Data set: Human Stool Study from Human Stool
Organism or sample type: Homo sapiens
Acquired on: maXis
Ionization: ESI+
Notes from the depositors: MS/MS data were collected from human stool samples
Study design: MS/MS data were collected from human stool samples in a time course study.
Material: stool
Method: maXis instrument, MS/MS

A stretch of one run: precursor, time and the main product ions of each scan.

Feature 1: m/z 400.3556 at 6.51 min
84.0737:4 105.0724:5 115.0598:4 160.0745:7 161.0139:4 164.0192:4 181.1107:5 185.1368:4 188.0783:4 193.0154:4 212.1610:5 264.8889:5 288.1640:4 294.1469:5 301.1944:4 315.1549:4 398.3369:4 400.3560:100

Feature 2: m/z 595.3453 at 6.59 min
120.0834:23 129.1050:20 166.0824:20 180.1011:100 228.1164:17 256.0985:20 289.1126:17 300.1739:20 305.1806:26 344.1699:27 345.1799:37 346.1909:22 359.1368:18 451.2515:21 470.2668:81 593.2411:18 593.3237:20 595.3487:31

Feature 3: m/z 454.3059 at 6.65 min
126.0914:23 135.1158:26 161.1298:16 165.0824:17 168.1015:36 171.1178:16 230.1325:18 299.0592:16 299.1360:19 328.2093:30 329.2212:100 330.2327:18 344.1656:24 359.2463:18 373.1315:18 410.3042:17 415.2392:17 454.3059:54

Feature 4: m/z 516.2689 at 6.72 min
120.0824:17 146.0942:12 173.0746:12 197.1313:15 273.1300:23 279.1454:14 287.1324:12 331.1295:14 345.1440:100 346.1493:40 347.1532:15 359.1580:51 360.1575:17 424.2343:13 482.3322:15 484.2466:72 485.2524:24 499.2974:13

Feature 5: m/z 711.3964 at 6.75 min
117.0716:15 129.0999:24 137.0595:24 155.0742:20 168.1072:21 173.0762:15 173.1258:18 245.1266:16 279.1338:100 280.1367:43 284.0887:15 309.9467:16 391.2366:16 424.2378:16 446.3280:21 583.3016:16 584.2968:19 709.1613:20

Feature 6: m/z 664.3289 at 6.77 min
130.0645:19 149.0290:14 216.1517:16 262.1652:17 293.1214:26 334.1605:14 362.1640:15 372.1526:18 373.1830:17 396.7087:14 400.2084:15 409.1919:22 422.1863:19 452.0161:14 538.2342:14 539.2437:74 540.2451:24 664.3259:100

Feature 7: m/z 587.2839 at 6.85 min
180.0965:13 219.0603:17 249.1586:11 255.1513:16 285.1279:12 297.1211:26 298.1276:20 299.1396:79 300.1447:21 301.1472:28 314.6923:11 327.1010:11 343.1265:21 442.2394:11 464.2097:19 470.2679:12 585.2724:30 587.2862:100

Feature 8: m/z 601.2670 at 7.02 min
122.0945:8 228.0893:8 243.1092:14 258.1645:9 274.2776:8 299.1377:100 300.1424:28 301.1463:14 302.1583:12 303.1319:30 324.1583:8 343.1748:12 345.1666:11 461.2745:8 465.2538:9 469.3107:9 479.2081:10 506.1572:9

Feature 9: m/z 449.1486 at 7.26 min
109.1007:16 147.1119:12 159.1151:11 160.0775:15 163.0134:21 163.0795:12 169.0972:14 181.0253:14 189.1618:12 208.8357:11 337.0222:100 338.0242:27 341.2358:17 389.2250:14 393.0844:52 394.0865:18 411.1016:13 413.3455:11

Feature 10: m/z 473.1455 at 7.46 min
107.0856:23 130.0662:17 157.0958:24 161.0972:20 205.1982:17 206.0276:16 213.1631:17 225.1812:18 244.2263:17 254.0671:17 258.7300:16 283.1818:20 314.1980:16 340.1608:28 413.2596:29 423.1227:17 433.3070:15 473.1447:100

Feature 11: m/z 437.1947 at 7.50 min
105.0696:22 110.0708:18 135.1154:23 143.0947:31 170.0045:17 181.0880:16 189.0075:19 199.1276:17 216.1814:24 231.1743:22 255.2102:25 287.1349:18 313.1577:23 319.2383:16 335.2298:16 355.2681:20 357.2754:18 437.1920:100

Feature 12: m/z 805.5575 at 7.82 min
155.0731:3 181.1226:2 217.1086:2 411.2552:14 412.2561:3 413.2663:100 414.2697:32 415.2787:22 415.3705:3 429.2055:3 431.2733:5 437.2013:6 438.1964:3 453.2140:2 471.2383:2 571.2202:2 803.5586:2

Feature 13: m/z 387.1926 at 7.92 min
129.0715:5 135.1143:5 145.1028:9 147.1160:11 173.1304:8 175.0155:100 176.0199:6 185.1305:6 193.0245:5 213.1656:5 215.1808:7 227.0459:9 231.0756:12 275.0655:14 309.2574:10 331.1299:57 332.1321:5 355.2648:8

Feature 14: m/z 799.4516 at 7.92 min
309.2561:4 310.2588:4 337.2535:3 355.2603:13 373.2711:25 374.2780:9 387.1976:3 391.2817:23 392.2865:8 409.1748:98 410.1772:31 411.1809:5 411.2527:5 413.2656:100 414.2685:7 431.2724:4 437.1932:4 605.3934:5

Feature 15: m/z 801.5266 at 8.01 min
373.2752:3 391.2843:3 409.1736:11 411.2502:100 412.2538:31 413.2650:76 414.2702:17 415.2675:5 429.2646:3 437.1912:15 438.2006:3

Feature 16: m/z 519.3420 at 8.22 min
72.0578:13 103.0440:21 137.0559:14 139.0411:15 141.0655:100 157.0983:16 184.0747:34 185.0738:14 263.1546:15 321.9201:16 341.2468:16 400.2408:16 417.3028:18 437.1907:22 459.3246:21 487.3724:23 517.3822:69 519.3411:42

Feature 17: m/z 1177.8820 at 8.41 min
215.1780:3 339.2692:9 357.2790:100 358.2814:33 359.2827:5 375.2896:18 376.2923:4 393.2996:2 767.5745:3 785.5906:8 786.5910:5

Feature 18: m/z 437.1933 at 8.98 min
98.9842:14 107.0847:13 113.9738:13 133.1013:13 141.0686:12 155.9889:11 165.0927:26 177.1293:12 194.1408:12 255.2086:16 286.2570:14 295.2419:12 299.2688:12 303.1155:16 306.0778:12 352.2517:16 367.7693:12 437.1915:100

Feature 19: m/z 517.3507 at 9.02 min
104.1136:13 129.0705:9 135.0787:16 184.0741:58 209.0944:10 228.9820:11 293.1759:11 314.1108:10 319.6912:10 329.2042:10 344.2831:10 359.2419:9 409.1535:11 424.1755:12 479.3096:13 514.3574:15 515.3647:12 517.3468:100

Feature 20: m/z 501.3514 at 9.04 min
76.8893:12 98.9790:13 113.9888:12 157.0236:13 157.0584:12 159.0827:12 199.1075:15 200.0205:12 201.1656:13 219.0932:14 303.1329:12 356.0139:12 408.6957:13 409.1660:13 458.6719:12 499.2959:20 499.3434:19 501.3556:100

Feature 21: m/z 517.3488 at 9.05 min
94.0455:11 104.1080:15 123.1248:13 173.0842:11 184.0753:20 218.1967:11 253.0732:11 266.0712:13 295.2292:11 309.1602:12 341.2338:16 430.2959:11 479.3182:17 497.3174:15 497.4621:11 499.3227:14 515.3556:31 517.3511:100

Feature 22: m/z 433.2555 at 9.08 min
109.1052:23 119.0885:29 133.1006:22 137.1305:21 147.0443:22 165.0900:44 190.1255:17 205.0702:17 213.1613:28 215.1825:18 257.1371:17 259.1320:28 291.1392:17 315.0534:17 329.1960:24 373.2397:22 415.3224:37 433.2526:100

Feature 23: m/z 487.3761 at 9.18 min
116.0737:8 121.1039:8 145.0676:7 148.1240:7 159.1227:7 161.1359:11 177.1320:7 202.1258:7 301.1183:8 311.1859:9 313.2699:13 328.9878:7 329.2080:10 380.7086:7 387.6748:7 449.2020:7 485.3234:10 487.3761:100

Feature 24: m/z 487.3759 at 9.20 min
108.0497:8 147.1194:11 149.0982:14 165.0919:7 174.1422:7 185.1332:11 202.1344:7 203.0992:8 271.2153:8 313.2832:11 314.0453:8 314.2804:11 367.2247:9 427.1800:8 438.7691:9 445.2256:8 472.3048:8 487.3741:100

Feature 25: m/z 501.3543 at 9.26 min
155.0125:10 160.8601:13 173.0972:15 184.0735:15 186.0729:10 196.2043:10 206.1046:11 228.0837:10 233.1489:10 248.0421:11 266.0938:10 271.1958:14 337.2694:26 347.2620:10 408.1493:10 498.3269:11 499.3727:64 501.3530:100

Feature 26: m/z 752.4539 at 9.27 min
144.0120:11 163.0736:11 165.0908:25 178.0806:10 179.0483:53 233.0581:13 308.0929:100 308.1369:13 309.0947:14 310.0859:13 326.2661:14 329.2081:11 349.2377:14 427.3489:14 479.2491:13 483.3456:10 485.3316:11 508.1906:10

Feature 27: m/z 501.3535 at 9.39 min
109.1040:6 133.1034:5 163.1550:4 165.0929:4 167.0576:4 193.9972:4 194.1357:4 252.2780:4 316.1547:4 335.2480:6 337.2661:6 345.1578:4 351.1104:4 398.1243:4 457.1197:4 469.3620:6 499.3501:7 501.3557:100

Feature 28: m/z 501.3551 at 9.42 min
154.0045:4 211.9441:4 254.9932:4 256.1212:4 257.1783:4 259.1234:4 264.2668:5 276.1448:4 278.0838:4 301.0601:4 308.2592:4 337.2700:4 357.2640:4 404.1635:4 490.4556:4 493.3786:4 499.3720:12 501.3568:100

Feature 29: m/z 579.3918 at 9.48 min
165.0925:9 202.0749:3 293.2095:12 309.1215:4 309.1754:67 310.1775:15 311.1947:4 312.2066:4 327.1838:93 328.1883:24 329.1965:4 343.1563:4 345.1942:100 346.1998:20 347.2034:6 401.2312:4 577.3918:5 579.3908:29

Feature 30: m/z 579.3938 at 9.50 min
140.0883:4 165.0866:7 189.0947:4 211.1142:4 293.2083:19 309.1732:53 310.1807:15 313.1757:4 327.1846:97 328.1896:29 329.1900:8 343.1544:6 344.2052:8 345.1951:100 346.1988:17 347.2054:7 351.1583:5 579.3950:28
